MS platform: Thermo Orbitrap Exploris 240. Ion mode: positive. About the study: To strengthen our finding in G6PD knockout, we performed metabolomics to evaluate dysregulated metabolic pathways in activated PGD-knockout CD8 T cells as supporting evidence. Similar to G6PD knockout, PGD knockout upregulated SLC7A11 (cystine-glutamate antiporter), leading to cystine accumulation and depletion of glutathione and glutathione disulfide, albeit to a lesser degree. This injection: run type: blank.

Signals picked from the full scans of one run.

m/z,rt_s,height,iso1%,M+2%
304.175,361,4.4e3,-,-
185.116,361,3.7e3,-,-
218.109,363,4.7e3,-,-
181.038,363,4.4e3,-,-
377.325,363,4.0e3,-,-
546.399,365,5.7e3,-,-
208.939,365,4.6e3,-,-
157.079,365,3.8e3,-,-
187.224,365,3.8e3,-,-
327.188,365,3.7e3,-,-
227.656,367,1.2e4,-,-
128.957,367,6.4e3,-,-
163.011,367,5.7e3,-,-
240.188,367,4.8e3,-,-
140.120,367,4.6e3,-,-
358.898,369,3.9e3,-,-
303.944,369,3.8e3,-,-
241.154,370,9.1e3,-,-
278.938,370,6.6e3,-,-
284.198,370,4.9e3,-,-
195.117,372,2.0e4,-,-
239.142,372,1.6e4,-,-
179.031,372,1.3e4,-,-
137.115,372,9.1e3,-,-
253.923,372,8.8e3,-,-
634.452,372,5.3e3,-,-
466.410,372,4.5e3,-,-
202.926,372,3.9e3,-,-
165.146,374,2.3e4,-,-
185.895,374,4.5e3,-,-
191.163,374,4.2e3,-,-
288.132,374,4.0e3,-,-
672.525,374,3.8e3,-,-
513.418,374,3.6e3,-,-
164.971,374,3.6e3,-,-
237.196,376,6.4e4,-,-
274.941,376,3.6e4,-,-
268.970,376,5.3e3,-,-
187.013,376,4.5e3,-,-
277.104,378,7.8e3,-,-
217.000,378,6.1e3,-,-
207.993,378,5.0e3,-,-
483.408,378,4.6e3,-,-
155.106,378,3.9e3,-,-
146.984,380,5.9e3,-,-
203.036,380,5.5e3,-,-
722.506,380,4.2e3,-,-
186.185,382,5.1e4,-,-
182.038,382,6.4e3,-,-
364.865,382,4.0e3,-,-
179.030,384,1.1e4,-,-
320.873,384,3.8e3,-,-
163.011,386,4.4e3,-,-
375.861,386,4.0e3,-,-
131.961,386,3.8e3,-,-
161.989,388,5.9e3,-,-
628.499,388,5.1e3,-,-
120.983,390,6.9e3,-,-
678.478,390,5.1e3,-,-
672.525,390,4.8e3,-,-
227.200,392,6.5e3,-,-
644.494,392,5.8e3,-,-
165.090,392,5.4e3,-,-
149.023,394,9.9e4,-,-
242.071,394,5.7e4,-,-
301.108,394,3.6e4,-,-
375.181,394,3.4e4,-,-
283.098,394,3.3e4,-,-
357.170,394,2.6e4,-,-
246.102,394,2.5e4,-,-
349.014,394,2.5e4,-,-
351.012,394,2.0e4,-,-
244.069,394,2.0e4,-,-
303.106,394,1.5e4,-,-
377.179,394,1.4e4,-,-
285.096,394,1.3e4,-,-
248.100,394,1.2e4,-,-
359.169,394,1.0e4,-,-
311.129,394,8.9e3,-,-
214.039,394,8.2e3,-,-
279.093,394,7.7e3,-,-
214.064,394,6.8e3,-,-
220.069,394,6.6e3,-,-
125.071,394,6.6e3,-,-
384.219,394,6.6e3,-,-
140.120,394,5.3e3,-,-
202.084,394,4.4e3,-,-
190.041,394,4.0e3,-,-
288.253,396,2.7e4,14,-
332.206,396,6.1e3,-,-
331.003,396,5.7e3,-,-
288.149,396,5.6e3,-,-
207.066,396,5.2e3,-,-
185.185,396,4.5e3,-,-
271.964,398,1.4e4,-,-
556.441,398,1.1e4,-,-
614.483,398,9.2e3,-,-
238.200,398,6.5e3,-,-
590.426,398,6.0e3,-,-
269.897,398,5.7e3,-,-
137.096,398,3.9e3,-,-
188.007,399,1.3e5,4,-
203.034,399,1.4e4,-,-
527.434,399,4.8e3,-,-
123.116,399,4.7e3,-,-
282.191,399,4.4e3,-,-
267.968,401,1.1e5,-,-
276.939,401,3.2e4,-,-
600.468,401,7.4e3,-,-
584.473,401,7.2e3,-,-
363.310,401,5.9e3,-,-
328.157,401,5.4e3,-,-
236.916,401,4.4e3,-,-
224.039,403,6.6e3,-,-
238.180,403,5.8e3,-,-
207.994,403,5.2e3,-,-
342.142,403,4.7e3,-,-
202.926,403,4.4e3,-,-
164.971,403,4.1e3,-,-
155.106,403,3.9e3,-,-
269.966,405,8.9e4,-,-
171.138,405,4.7e4,-,-
400.214,405,2.7e4,20,-
340.144,405,1.1e4,-,-
386.199,405,1.0e4,-,-
658.509,405,6.6e3,-,-
205.998,405,4.1e3,-,-
227.657,407,1.1e5,-,-
162.984,407,3.1e4,-,-
123.080,407,2.0e4,-,-
222.040,407,1.9e4,-,-
130.162,407,1.2e4,-,-
304.284,407,9.8e3,-,-
227.035,407,6.7e3,-,-
429.011,407,5.6e3,-,-
308.990,407,4.7e3,-,-
125.096,407,4.5e3,-,-
372.222,407,4.2e3,-,-
205.014,407,4.1e3,-,-
123.091,409,4.2e4,-,-
251.032,409,2.9e4,-,-
273.014,409,2.6e4,-,-
275.094,409,1.2e4,-,-
164.995,409,8.4e3,-,-
229.050,409,6.2e3,-,-
146.984,409,6.1e3,-,-
131.007,409,5.9e3,-,-
338.162,409,5.4e3,-,-
205.033,409,5.3e3,-,-
181.039,409,5.3e3,-,-
378.978,409,5.2e3,-,-
202.084,409,4.2e3,-,-
378.194,411,2.7e4,-,-
420.241,411,2.0e4,-,-
199.987,411,1.4e4,-,-
121.101,411,6.6e3,-,-
202.216,413,8.5e4,-,-
296.170,413,3.9e4,-,-
200.237,413,2.9e4,-,-
270.315,413,2.7e4,-,-
272.113,413,1.2e4,-,-
169.085,413,1.1e4,-,-
415.253,413,1.1e4,-,-
295.945,413,8.3e3,-,-
239.157,414,7.5e4,9,99
239.155,414,6.2e4,11,-
371.227,414,5.7e4,22,-
195.116,414,5.6e4,-,-
195.127,414,5.6e4,13,89
580.297,414,5.5e4,28,-
250.191,414,3.1e4,-,-
305.116,414,2.5e4,-,-
467.159,414,2.2e4,-,-
239.138,414,2.2e4,-,-
351.158,414,2.1e4,-,-
346.131,414,2.0e4,-,-
436.247,414,2.0e4,-,-
182.190,414,1.8e4,-,-
156.990,414,1.7e4,-,-
123.040,414,1.6e4,-,-
345.202,414,1.5e4,-,-
437.236,414,1.4e4,-,-
223.005,414,1.3e4,-,-
166.966,414,1.3e4,-,-
138.091,414,1.3e4,-,-
183.101,414,1.2e4,-,-
280.084,414,1.2e4,-,-
139.017,414,1.1e4,-,-
198.148,414,1.0e4,-,-
277.085,414,1.0e4,-,-
293.947,414,1.0e4,-,-
393.222,414,9.3e3,-,-
171.101,414,7.9e3,-,-
261.123,414,7.7e3,-,-
336.220,414,7.7e3,-,-
214.143,414,7.3e3,-,-
185.116,414,7.1e3,-,-
520.332,416,1.3e5,21,-
349.183,416,1.3e5,15,-
173.078,416,1.3e5,-,-
